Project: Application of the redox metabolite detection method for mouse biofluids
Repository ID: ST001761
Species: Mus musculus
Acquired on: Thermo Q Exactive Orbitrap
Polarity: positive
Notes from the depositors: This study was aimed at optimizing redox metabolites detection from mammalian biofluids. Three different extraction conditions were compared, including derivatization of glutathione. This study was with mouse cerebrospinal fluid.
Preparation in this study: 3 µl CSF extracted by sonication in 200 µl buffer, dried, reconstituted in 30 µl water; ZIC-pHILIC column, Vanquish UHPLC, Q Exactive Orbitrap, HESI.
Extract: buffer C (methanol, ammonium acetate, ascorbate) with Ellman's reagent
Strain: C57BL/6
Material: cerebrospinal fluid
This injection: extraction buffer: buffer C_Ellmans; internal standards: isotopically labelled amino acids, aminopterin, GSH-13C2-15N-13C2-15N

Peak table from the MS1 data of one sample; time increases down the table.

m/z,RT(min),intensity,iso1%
208.045,10.55,2.1e4,-
185.154,10.55,2.0e4,-
493.407,10.55,1.9e4,-
150.998,10.59,9.1e4,-
142.026,10.59,4.0e4,-
144.927,10.59,3.0e4,-
472.339,10.59,2.9e4,-
164.008,10.59,2.9e4,-
476.321,10.59,2.8e4,-
162.929,10.59,2.8e4,-
614.483,10.59,2.7e4,-
493.350,10.59,2.6e4,-
96.957,10.59,2.6e4,-
186.185,10.59,2.4e4,-
175.112,10.59,2.0e4,-
214.032,10.63,8.7e4,-
250.051,10.63,4.4e4,-
125.038,10.63,4.3e4,-
169.133,10.63,3.7e4,-
186.944,10.63,3.4e4,-
335.073,10.63,3.0e4,-
380.337,10.63,2.9e4,-
158.118,10.63,2.2e4,-
708.487,10.63,2.1e4,-
203.143,10.63,2.0e4,-
302.989,10.63,1.9e4,-
309.227,10.63,1.7e4,-
418.961,10.66,6.5e4,-
167.081,10.66,5.9e4,-
322.295,10.66,4.9e4,-
221.003,10.66,4.5e4,-
408.272,10.66,4.2e4,-
182.190,10.66,4.0e4,-
261.121,10.66,3.9e4,-
125.107,10.66,3.8e4,-
166.107,10.66,3.7e4,-
361.365,10.66,3.3e4,-
557.246,10.66,3.1e4,-
570.456,10.66,3.0e4,-
166.046,10.66,3.0e4,-
122.006,10.66,3.0e4,-
202.922,10.66,2.9e4,-
203.223,10.66,2.7e4,-
154.086,10.66,2.5e4,-
340.393,10.66,2.5e4,-
188.129,10.66,2.4e4,-
318.967,10.66,1.9e4,-
164.930,10.70,3.7e4,-
168.123,10.70,3.0e4,-
142.086,10.70,2.4e4,-
166.064,10.74,3.2e4,-
203.052,10.77,9.4e4,-
394.352,10.77,4.1e4,-
230.140,10.77,3.8e4,-
424.363,10.77,3.6e4,-
369.428,10.77,3.4e4,-
569.009,10.77,2.9e4,-
115.075,10.77,2.9e4,-
185.154,10.77,2.8e4,-
125.096,10.77,2.7e4,-
129.066,10.77,2.5e4,-
332.999,10.77,2.2e4,-
233.113,10.81,1.1e5,-
206.067,10.81,2.8e4,-
431.384,10.81,2.6e4,-
158.165,10.81,2.2e4,-
170.165,10.81,2.1e4,-
484.000,10.81,2.1e4,-
162.998,10.85,5.1e4,-
240.033,10.85,4.6e4,-
144.102,10.85,4.1e4,-
626.031,10.85,4.1e4,-
241.067,10.85,3.0e4,-
287.221,10.85,2.7e4,-
226.097,10.85,2.6e4,-
127.112,10.85,1.8e4,-
231.011,10.88,9.2e4,-
504.981,10.88,6.8e4,-
461.002,10.88,4.5e4,-
165.051,10.88,4.1e4,-
372.951,10.88,3.3e4,-
460.269,10.88,3.1e4,-
252.123,10.88,3.0e4,-
498.961,10.88,2.8e4,-
312.228,10.88,2.8e4,-
172.097,10.88,2.7e4,-
252.159,10.88,2.6e4,-
244.066,10.88,2.6e4,-
180.110,10.88,2.4e4,-
197.154,10.88,2.1e4,-
476.980,10.92,7.2e4,-
216.018,10.92,5.8e4,-
200.040,10.92,5.7e4,-
268.967,10.92,5.0e4,-
602.956,10.92,4.1e4,-
454.998,10.92,4.0e4,-
198.112,10.92,3.1e4,-
196.982,10.92,3.1e4,-
169.086,10.92,3.0e4,-
223.063,10.92,3.0e4,-
280.104,10.92,2.9e4,-
74.060,10.92,2.9e4,-
240.096,10.92,2.3e4,-
84.044,10.92,2.3e4,-
124.112,10.92,2.0e4,-
309.227,10.92,1.9e4,-
142.086,10.92,1.8e4,-
157.122,10.92,1.7e4,-
309.984,10.96,4.8e4,-
334.076,10.96,2.5e4,-
294.007,10.99,5.6e4,-
357.282,10.99,3.8e4,-
356.966,10.99,3.2e4,-
138.091,10.99,3.2e4,-
178.035,10.99,3.0e4,-
158.118,10.99,2.1e4,-
180.159,10.99,1.8e4,-
90.091,11.03,1.1e5,-
395.999,11.03,8.7e4,-
185.092,11.03,6.8e4,-
566.027,11.03,5.4e4,-
101.071,11.03,4.4e4,-
186.149,11.03,3.6e4,-
468.389,11.03,3.4e4,-
111.055,11.03,3.3e4,-
460.269,11.03,3.2e4,-
179.064,11.03,3.0e4,-
361.365,11.03,3.0e4,-
305.268,11.03,2.9e4,-
340.267,11.03,2.9e4,-
203.007,11.03,2.8e4,-
172.097,11.03,2.8e4,-
297.057,11.03,2.4e4,-
185.117,11.03,2.3e4,-
116.107,11.03,2.3e4,-
186.185,11.03,2.2e4,-
289.273,11.03,2.2e4,-
128.071,11.03,2.1e4,-
226.159,11.07,3.1e4,-
101.060,11.07,3.1e4,-
229.235,11.07,2.9e4,-
308.950,11.07,2.9e4,-
708.487,11.07,2.4e4,-
185.165,11.07,2.3e4,-
160.120,11.07,2.1e4,-
236.998,11.07,1.9e4,-
332.005,11.10,2.8e4,-
175.112,11.10,2.2e4,-
142.086,11.10,1.8e4,-
291.129,11.14,4.2e4,-
417.040,11.14,3.1e4,-
123.117,11.14,2.9e4,-
292.972,11.14,2.6e4,-
521.381,11.14,2.6e4,-
362.211,11.14,2.5e4,-
158.118,11.14,2.2e4,-
154.086,11.14,2.1e4,-
472.339,11.17,3.2e4,-
400.305,11.17,2.5e4,-
198.001,11.17,2.5e4,-
588.446,11.17,2.4e4,-
305.097,11.21,9.8e4,-
122.006,11.21,3.7e4,-
116.107,11.21,2.7e4,-
327.078,11.25,7.4e4,-
96.957,11.25,3.0e4,-
220.925,11.25,2.8e4,-
131.118,11.25,2.5e4,-
166.064,11.25,1.9e4,-
226.180,11.28,6.4e4,-
537.038,11.28,5.9e4,-
312.167,11.28,4.6e4,-
164.930,11.28,4.5e4,-
87.092,11.28,4.0e4,-
261.121,11.28,3.8e4,-
493.349,11.28,3.3e4,-
197.154,11.28,2.5e4,-
223.063,11.28,2.3e4,-
457.157,11.28,2.3e4,-
202.990,11.28,2.2e4,-
123.080,11.28,2.1e4,-
170.117,11.28,2.0e4,-
154.134,11.28,1.9e4,-
137.071,11.28,1.8e4,-
142.948,11.32,8.4e4,-
145.170,11.32,6.7e4,-
136.950,11.32,4.2e4,-
203.223,11.32,3.9e4,-
162.929,11.32,3.8e4,-
758.219,11.32,2.8e4,-
164.128,11.32,2.7e4,-
369.428,11.32,2.4e4,-
226.097,11.32,2.3e4,-
158.165,11.32,2.3e4,-
172.097,11.32,2.2e4,-
336.310,11.32,2.2e4,-
220.182,11.32,2.0e4,-
131.085,11.32,1.9e4,-
493.408,11.32,1.9e4,-
120.972,11.36,3.2e4,-
